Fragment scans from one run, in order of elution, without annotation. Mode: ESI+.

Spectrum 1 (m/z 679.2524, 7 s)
VERY STRONG (above 50% of base peak):
365.136
STRONG (15-50%):
337.104, 366.139
MEDIUM (4-15%):
338.108
WEAK (below 4%):
367.139

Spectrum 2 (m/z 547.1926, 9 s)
VERY STRONG (above 50% of base peak):
337.104
STRONG (15-50%):
338.108
MEDIUM (4-15%):
233.078
WEAK (below 4%):
339.110

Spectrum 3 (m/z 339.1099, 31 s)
VERY STRONG (above 50% of base peak):
337.104
STRONG (15-50%):
105.033, 163.075
MEDIUM (4-15%):
149.012, 209.029, 233.076, 247.050

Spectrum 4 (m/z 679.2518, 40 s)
VERY STRONG (above 50% of base peak):
337.104, 365.136
STRONG (15-50%):
366.140
MEDIUM (4-15%):
338.106
WEAK (below 4%):
367.143

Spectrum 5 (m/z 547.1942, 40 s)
VERY STRONG (above 50% of base peak):
337.105
STRONG (15-50%):
338.108
MEDIUM (4-15%):
233.079
WEAK (below 4%):
339.111

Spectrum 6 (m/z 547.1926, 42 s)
VERY STRONG (above 50% of base peak):
337.104
STRONG (15-50%):
233.078, 338.108
WEAK (below 4%):
234.083, 339.110

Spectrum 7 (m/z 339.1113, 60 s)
VERY STRONG (above 50% of base peak):
337.105
STRONG (15-50%):
105.034, 163.077
MEDIUM (4-15%):
150.980, 233.076, 235.081, 337.199

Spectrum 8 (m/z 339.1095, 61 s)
VERY STRONG (above 50% of base peak):
337.105
STRONG (15-50%):
105.034, 163.076
MEDIUM (4-15%):
149.013, 217.073, 339.110

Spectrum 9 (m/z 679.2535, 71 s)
VERY STRONG (above 50% of base peak):
365.135
STRONG (15-50%):
337.105, 366.139
MEDIUM (4-15%):
338.109
WEAK (below 4%):
367.145

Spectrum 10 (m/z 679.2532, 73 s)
VERY STRONG (above 50% of base peak):
337.105, 365.136
STRONG (15-50%):
366.141
MEDIUM (4-15%):
338.108
WEAK (below 4%):
307.110, 324.136, 339.111, 365.068, 367.141

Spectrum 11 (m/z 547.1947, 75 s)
VERY STRONG (above 50% of base peak):
337.105
STRONG (15-50%):
233.079, 338.107
WEAK (below 4%):
234.080, 339.112

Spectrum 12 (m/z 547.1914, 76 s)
VERY STRONG (above 50% of base peak):
337.105
STRONG (15-50%):
338.107
MEDIUM (4-15%):
233.079
WEAK (below 4%):
234.078, 339.112

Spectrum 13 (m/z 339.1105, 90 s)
VERY STRONG (above 50% of base peak):
337.104
STRONG (15-50%):
105.035, 163.074
MEDIUM (4-15%):
167.023, 169.017, 215.022

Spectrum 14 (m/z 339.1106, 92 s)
VERY STRONG (above 50% of base peak):
337.105
STRONG (15-50%):
105.034, 163.074
MEDIUM (4-15%):
149.056, 167.027, 197.012, 339.112
WEAK (below 4%):
169.018, 215.023

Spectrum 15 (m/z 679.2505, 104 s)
VERY STRONG (above 50% of base peak):
337.105, 365.137
STRONG (15-50%):
366.140
MEDIUM (4-15%):
338.107
WEAK (below 4%):
339.108, 367.143

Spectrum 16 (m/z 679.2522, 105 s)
VERY STRONG (above 50% of base peak):
365.136
STRONG (15-50%):
337.104, 366.141
MEDIUM (4-15%):
338.107
WEAK (below 4%):
367.146

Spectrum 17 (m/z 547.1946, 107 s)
VERY STRONG (above 50% of base peak):
337.105
STRONG (15-50%):
233.077, 338.110

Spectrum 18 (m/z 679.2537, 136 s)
VERY STRONG (above 50% of base peak):
337.105, 365.137
STRONG (15-50%):
366.139
MEDIUM (4-15%):
338.110
WEAK (below 4%):
367.141

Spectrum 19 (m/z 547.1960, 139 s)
VERY STRONG (above 50% of base peak):
337.105
STRONG (15-50%):
338.108
MEDIUM (4-15%):
233.079
WEAK (below 4%):
339.110

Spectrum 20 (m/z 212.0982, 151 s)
VERY STRONG (above 50% of base peak):
105.035
STRONG (15-50%):
149.060
MEDIUM (4-15%):
77.041, 95.050, 106.037, 150.063
WEAK (below 4%):
96.053

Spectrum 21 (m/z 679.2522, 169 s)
VERY STRONG (above 50% of base peak):
365.136
STRONG (15-50%):
337.106, 366.140
MEDIUM (4-15%):
338.110, 367.142

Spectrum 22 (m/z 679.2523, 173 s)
VERY STRONG (above 50% of base peak):
337.105, 365.137
STRONG (15-50%):
366.141
MEDIUM (4-15%):
338.109
WEAK (below 4%):
367.146

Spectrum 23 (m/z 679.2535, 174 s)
VERY STRONG (above 50% of base peak):
365.136
STRONG (15-50%):
337.106, 366.141
MEDIUM (4-15%):
338.108
WEAK (below 4%):
367.146

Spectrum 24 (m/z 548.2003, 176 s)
VERY STRONG (above 50% of base peak):
337.105
STRONG (15-50%):
338.108
MEDIUM (4-15%):
233.079
WEAK (below 4%):
234.080, 339.109

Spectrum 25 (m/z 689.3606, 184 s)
VERY STRONG (above 50% of base peak):
689.358
MEDIUM (4-15%):
149.014, 334.096, 622.026

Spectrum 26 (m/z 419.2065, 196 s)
VERY STRONG (above 50% of base peak):
419.205
STRONG (15-50%):
207.052, 251.083
MEDIUM (4-15%):
139.049, 160.057, 161.065, 175.064, 181.064, 182.067, 183.075, 189.044, 204.084, 205.092, 233.069, 269.114, 277.094, 278.121, 291.127, 300.133, 321.118, 322.142, 344.160, 345.160, 349.184
WEAK (below 4%):
133.084, 147.049, 180.989, 181.035, 188.069, 197.078, 203.071, 227.106, 305.160, 313.144, 393.210, 397.190

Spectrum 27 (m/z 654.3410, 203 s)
VERY STRONG (above 50% of base peak):
337.106, 654.342
STRONG (15-50%):
338.109
WEAK (below 4%):
339.112

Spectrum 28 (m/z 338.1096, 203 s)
VERY STRONG (above 50% of base peak):
106.067, 160.044, 335.658, 338.109
STRONG (15-50%):
87.026, 89.062, 99.044, 105.035, 114.039, 128.054, 129.052, 132.082, 139.053, 146.061, 149.013, 151.008, 161.065, 162.036, 163.027, 167.021, 169.017, 174.056, 189.042, 207.052, 215.022, 216.088, 233.071, 251.083, 259.074, 277.098, 321.123, 331.175, 335.153, 336.159
MEDIUM (4-15%):
148.057, 149.057

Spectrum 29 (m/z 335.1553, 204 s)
VERY STRONG (above 50% of base peak):
149.060, 150.063
STRONG (15-50%):
105.034, 238.098, 251.081, 277.097, 291.131, 335.153
MEDIUM (4-15%):
106.038, 106.066, 114.037, 126.044, 139.053, 151.065, 160.043, 161.065, 163.028, 166.056, 174.075, 181.038, 182.068, 183.080, 189.043, 207.055, 215.028, 216.082, 225.067, 233.071, 260.108, 313.142, 321.122
WEAK (below 4%):
100.993, 128.057, 169.019, 197.009, 305.156

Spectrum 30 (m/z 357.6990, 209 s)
VERY STRONG (above 50% of base peak):
105.034, 163.077, 335.156
STRONG (15-50%):
69.036, 89.062, 99.045, 111.044, 148.058, 160.058, 161.065, 163.030, 183.079, 207.055, 233.068, 238.095, 251.081, 260.109, 277.094, 303.138, 331.170, 335.659, 347.169
MEDIUM (4-15%):
87.046, 119.004, 133.085, 139.054, 145.017, 166.056, 182.069, 188.072, 189.044, 196.088, 305.154, 313.145, 336.158, 349.187

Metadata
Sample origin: Homo sapiens
MS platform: maXis
Preparation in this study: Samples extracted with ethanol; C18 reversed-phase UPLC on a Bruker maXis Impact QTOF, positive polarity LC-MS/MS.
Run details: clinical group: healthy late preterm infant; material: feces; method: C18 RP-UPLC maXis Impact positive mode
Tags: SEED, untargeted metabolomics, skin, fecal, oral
